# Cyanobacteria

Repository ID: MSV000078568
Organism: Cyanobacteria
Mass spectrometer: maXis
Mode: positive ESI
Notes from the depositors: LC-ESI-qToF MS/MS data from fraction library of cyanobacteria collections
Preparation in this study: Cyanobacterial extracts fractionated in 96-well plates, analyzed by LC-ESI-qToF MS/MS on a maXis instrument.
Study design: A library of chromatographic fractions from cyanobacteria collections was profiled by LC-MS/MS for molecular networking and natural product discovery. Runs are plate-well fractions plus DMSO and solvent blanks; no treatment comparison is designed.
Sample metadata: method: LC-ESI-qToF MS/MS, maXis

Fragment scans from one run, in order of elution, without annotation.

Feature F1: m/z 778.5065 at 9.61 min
  mz 226.9552, intensity 12
  mz 254.3013, intensity 9
  mz 264.2687, intensity 39
  mz 265.2633, intensity 16
  mz 282.2798, intensity 48
  mz 283.2802, intensity 14
  mz 285.2859, intensity 10
  mz 300.2905, intensity 41
  mz 301.2892, intensity 11
  mz 310.2889, intensity 11
  mz 548.5089, intensity 17
  mz 566.5185, intensity 18
  mz 567.5149, intensity 22
  mz 584.5211, intensity 50
  mz 585.5275, intensity 12
  mz 602.5328, intensity 100
  mz 603.5414, intensity 56
  mz 604.5417, intensity 16
  mz 605.5350, intensity 12
  mz 693.4108, intensity 10
  mz 694.4167, intensity 10
  mz 760.5585, intensity 10

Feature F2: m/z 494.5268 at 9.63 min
  mz 158.9588, intensity 48
  mz 166.0548, intensity 48
  mz 193.0237, intensity 47
  mz 226.9519, intensity 74
  mz 270.3168, intensity 100
  mz 271.3259, intensity 48
  mz 274.1822, intensity 49
  mz 288.9205, intensity 100
  mz 310.8346, intensity 47
  mz 320.8512, intensity 46
  mz 345.1998, intensity 45
  mz 356.9034, intensity 68
  mz 362.9727, intensity 51
  mz 399.2321, intensity 60
  mz 419.2613, intensity 48
  mz 423.3095, intensity 48
  mz 424.8980, intensity 55
  mz 436.8555, intensity 69
  mz 460.3416, intensity 60
  mz 473.7778, intensity 47
  mz 476.3552, intensity 48
  mz 492.5466, intensity 80

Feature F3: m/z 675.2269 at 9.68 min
  mz 344.0604, intensity 14
  mz 357.8326, intensity 14
  mz 501.2180, intensity 14
  mz 508.1735, intensity 12
  mz 509.7855, intensity 12
  mz 513.1810, intensity 14
  mz 529.2587, intensity 20
  mz 549.2901, intensity 23
  mz 555.2332, intensity 16
  mz 565.2816, intensity 24
  mz 566.2864, intensity 22
  mz 573.2424, intensity 42
  mz 584.2411, intensity 84
  mz 585.2343, intensity 29
  mz 586.2126, intensity 14
  mz 587.2605, intensity 100
  mz 588.2688, intensity 79
  mz 589.2645, intensity 25
  mz 600.2440, intensity 18
  mz 615.2625, intensity 16
  mz 616.2657, intensity 12
  mz 626.2350, intensity 14

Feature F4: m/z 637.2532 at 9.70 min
  mz 226.9517, intensity 7
  mz 362.9289, intensity 7
  mz 473.2338, intensity 7
  mz 474.2370, intensity 7
  mz 477.2288, intensity 9
  mz 485.2322, intensity 8
  mz 487.2444, intensity 7
  mz 500.2188, intensity 7
  mz 503.2469, intensity 11
  mz 504.2497, intensity 12
  mz 531.2383, intensity 8
  mz 549.2822, intensity 10
  mz 559.2688, intensity 100
  mz 560.2709, intensity 40
  mz 561.2776, intensity 13
  mz 573.2495, intensity 7
  mz 579.2897, intensity 9
  mz 587.2644, intensity 25
  mz 588.2673, intensity 12
  mz 619.2919, intensity 43
  mz 620.2939, intensity 27
  mz 621.2985, intensity 7

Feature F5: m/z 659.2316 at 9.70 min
  mz 235.0561, intensity 51
  mz 242.9356, intensity 50
  mz 246.0851, intensity 46
  mz 298.9149, intensity 58
  mz 390.8768, intensity 49
  mz 537.2141, intensity 59
  mz 537.2621, intensity 45
  mz 538.2290, intensity 53
  mz 539.2615, intensity 70
  mz 556.2769, intensity 46
  mz 563.2742, intensity 44
  mz 569.3032, intensity 59
  mz 600.2697, intensity 100
  mz 602.2905, intensity 59
  mz 622.0577, intensity 76
  mz 627.2609, intensity 64
  mz 628.2482, intensity 49
  mz 641.2626, intensity 99
  mz 643.4493, intensity 51
  mz 655.2988, intensity 50
  mz 656.3021, intensity 55
  mz 657.3693, intensity 51

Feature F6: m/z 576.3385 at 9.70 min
  mz 141.1259, intensity 46
  mz 158.9661, intensity 49
  mz 226.9486, intensity 55
  mz 237.0989, intensity 61
  mz 272.8355, intensity 60
  mz 277.2154, intensity 52
  mz 288.9184, intensity 61
  mz 301.1419, intensity 46
  mz 337.0937, intensity 44
  mz 365.1404, intensity 61
  mz 367.2198, intensity 49
  mz 386.8657, intensity 44
  mz 402.1955, intensity 63
  mz 417.7703, intensity 49
  mz 438.1577, intensity 46
  mz 444.8781, intensity 49
  mz 459.2312, intensity 46
  mz 512.8199, intensity 46
  mz 530.4379, intensity 51
  mz 573.4507, intensity 46
  mz 573.9047, intensity 50
  mz 574.4047, intensity 100

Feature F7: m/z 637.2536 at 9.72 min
  mz 421.2448, intensity 8
  mz 422.2464, intensity 8
  mz 459.2199, intensity 15
  mz 460.2199, intensity 10
  mz 473.2320, intensity 10
  mz 476.2238, intensity 10
  mz 485.2309, intensity 11
  mz 500.2152, intensity 8
  mz 503.2459, intensity 14
  mz 504.2486, intensity 8
  mz 515.2401, intensity 8
  mz 545.2590, intensity 12
  mz 549.2854, intensity 18
  mz 559.2720, intensity 100
  mz 560.2738, intensity 39
  mz 561.2772, intensity 14
  mz 578.2878, intensity 11
  mz 587.2652, intensity 31
  mz 588.2711, intensity 12
  mz 619.2916, intensity 52
  mz 620.2918, intensity 18
  mz 621.3005, intensity 9

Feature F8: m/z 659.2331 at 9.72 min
  mz 158.9639, intensity 33
  mz 252.8852, intensity 59
  mz 285.2473, intensity 46
  mz 382.1522, intensity 28
  mz 526.2053, intensity 45
  mz 537.2288, intensity 46
  mz 539.2137, intensity 30
  mz 571.2677, intensity 31
  mz 583.2736, intensity 43
  mz 584.2773, intensity 27
  mz 587.2684, intensity 41
  mz 599.2753, intensity 100
  mz 600.2641, intensity 77
  mz 601.2724, intensity 35
  mz 603.2953, intensity 31
  mz 610.2619, intensity 34
  mz 619.2842, intensity 37
  mz 627.2607, intensity 47
  mz 628.2510, intensity 39
  mz 641.2632, intensity 45
  mz 655.3013, intensity 29
  mz 657.3861, intensity 54

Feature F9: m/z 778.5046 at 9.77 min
  mz 158.9602, intensity 7
  mz 172.9702, intensity 7
  mz 184.0819, intensity 8
  mz 221.2294, intensity 7
  mz 285.2405, intensity 13
  mz 335.2327, intensity 9
  mz 346.2576, intensity 8
  mz 425.1773, intensity 11
  mz 449.1618, intensity 11
  mz 469.2738, intensity 12
  mz 505.8802, intensity 7
  mz 602.5357, intensity 22
  mz 603.5401, intensity 25
  mz 604.5558, intensity 9
  mz 640.8571, intensity 7
  mz 641.4038, intensity 7
  mz 653.3903, intensity 100
  mz 654.3978, intensity 29
  mz 655.3857, intensity 8
  mz 707.5211, intensity 7
  mz 763.4941, intensity 7
  mz 764.5073, intensity 10

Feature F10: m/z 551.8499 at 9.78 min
  mz 134.0874, intensity 74
  mz 200.9533, intensity 72
  mz 208.2064, intensity 74
  mz 214.9369, intensity 76
  mz 256.2697, intensity 85
  mz 264.1739, intensity 78
  mz 278.8880, intensity 80
  mz 323.2258, intensity 69
  mz 348.9850, intensity 80
  mz 350.9099, intensity 81
  mz 382.1397, intensity 72
  mz 388.1704, intensity 70
  mz 416.8718, intensity 87
  mz 417.7500, intensity 100
  mz 418.2586, intensity 96
  mz 481.2711, intensity 85
  mz 486.8647, intensity 87
  mz 513.1760, intensity 69
  mz 525.3530, intensity 80
  mz 542.3950, intensity 74
  mz 544.8916, intensity 69
  mz 548.5787, intensity 83

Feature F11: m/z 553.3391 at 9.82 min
  mz 188.1275, intensity 52
  mz 200.9535, intensity 38
  mz 209.1496, intensity 35
  mz 213.1260, intensity 40
  mz 214.1616, intensity 56
  mz 272.7043, intensity 58
  mz 370.2776, intensity 42
  mz 376.8284, intensity 42
  mz 437.3253, intensity 45
  mz 441.3133, intensity 40
  mz 468.1242, intensity 45
  mz 492.1606, intensity 38
  mz 511.2441, intensity 37
  mz 518.8322, intensity 40
  mz 527.9980, intensity 49
  mz 533.4312, intensity 37
  mz 543.3646, intensity 54
  mz 543.4017, intensity 40
  mz 550.5933, intensity 42
  mz 550.6307, intensity 100
  mz 551.3521, intensity 60
  mz 551.6242, intensity 81

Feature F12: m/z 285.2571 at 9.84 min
  mz 100.0508, intensity 88
  mz 117.0901, intensity 72
  mz 123.1166, intensity 70
  mz 127.0743, intensity 85
  mz 137.0981, intensity 83
  mz 149.1333, intensity 78
  mz 161.1394, intensity 78
  mz 177.1659, intensity 70
  mz 181.1641, intensity 80
  mz 189.1677, intensity 100
  mz 191.1756, intensity 75
  mz 201.1937, intensity 75
  mz 225.1431, intensity 78
  mz 242.1613, intensity 82
  mz 253.2227, intensity 93
  mz 255.1628, intensity 100
  mz 263.0919, intensity 73
  mz 265.2074, intensity 72
  mz 266.2521, intensity 80
  mz 269.3038, intensity 77
  mz 283.1854, intensity 83
  mz 283.3066, intensity 73
